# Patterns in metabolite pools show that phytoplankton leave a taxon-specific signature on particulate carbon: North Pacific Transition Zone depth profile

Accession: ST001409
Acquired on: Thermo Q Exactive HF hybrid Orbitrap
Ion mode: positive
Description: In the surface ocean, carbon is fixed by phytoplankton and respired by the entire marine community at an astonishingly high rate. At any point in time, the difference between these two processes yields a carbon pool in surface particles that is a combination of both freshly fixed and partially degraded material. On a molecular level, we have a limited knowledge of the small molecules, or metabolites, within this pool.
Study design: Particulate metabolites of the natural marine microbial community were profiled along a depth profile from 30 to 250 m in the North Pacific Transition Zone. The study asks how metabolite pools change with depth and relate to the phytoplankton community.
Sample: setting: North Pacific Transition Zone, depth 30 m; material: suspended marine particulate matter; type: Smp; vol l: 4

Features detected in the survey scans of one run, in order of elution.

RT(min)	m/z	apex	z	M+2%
11.81	365.105	2.4e5	1	-
11.81	87.056	2.2e5	-	-
11.81	223.063	2.0e5	-	-
11.81	116.035	1.1e5	-	-
11.81	228.099	9.9e4	-	-
11.81	576.193	9.5e4	-	-
11.81	146.129	9.3e4	-	-
11.81	544.217	8.6e4	-	-
11.81	288.131	8.1e4	-	-
11.81	117.055	6.7e4	-	-
11.81	91.055	6.5e4	-	-
11.81	153.102	5.9e4	-	-
11.81	65.613	4.8e4	-	-
11.81	157.061	4.6e4	-	-
11.82	459.233	1.2e5	2	-
11.82	140.082	1.0e5	-	-
11.82	226.080	7.1e4	-	-
11.84	88.076	3.6e5	-	-
11.84	177.025	3.4e5	-	-
11.84	281.013	2.4e5	-	-
11.84	72.045	2.1e5	-	-
11.84	131.082	1.7e5	-	-
11.84	216.123	1.2e5	-	-
11.84	492.100	6.1e4	-	-
11.84	302.994	5.2e4	-	-
11.85	99.056	3.7e5	-	-
11.85	301.143	3.5e5	1	-
11.85	259.129	3.5e5	-	-
11.85	348.079	1.3e5	-	-
11.85	388.113	1.1e5	-	-
11.85	127.087	9.8e4	-	-
11.85	246.181	7.9e4	-	-
11.85	170.058	7.5e4	-	-
11.85	344.148	5.4e4	-	-
11.85	470.118	5.2e4	-	-
11.87	340.036	2.8e5	-	-
11.87	98.072	2.3e5	-	-
11.87	272.172	2.3e5	-	-
11.87	368.145	8.0e4	-	-
11.87	176.103	5.4e4	-	-
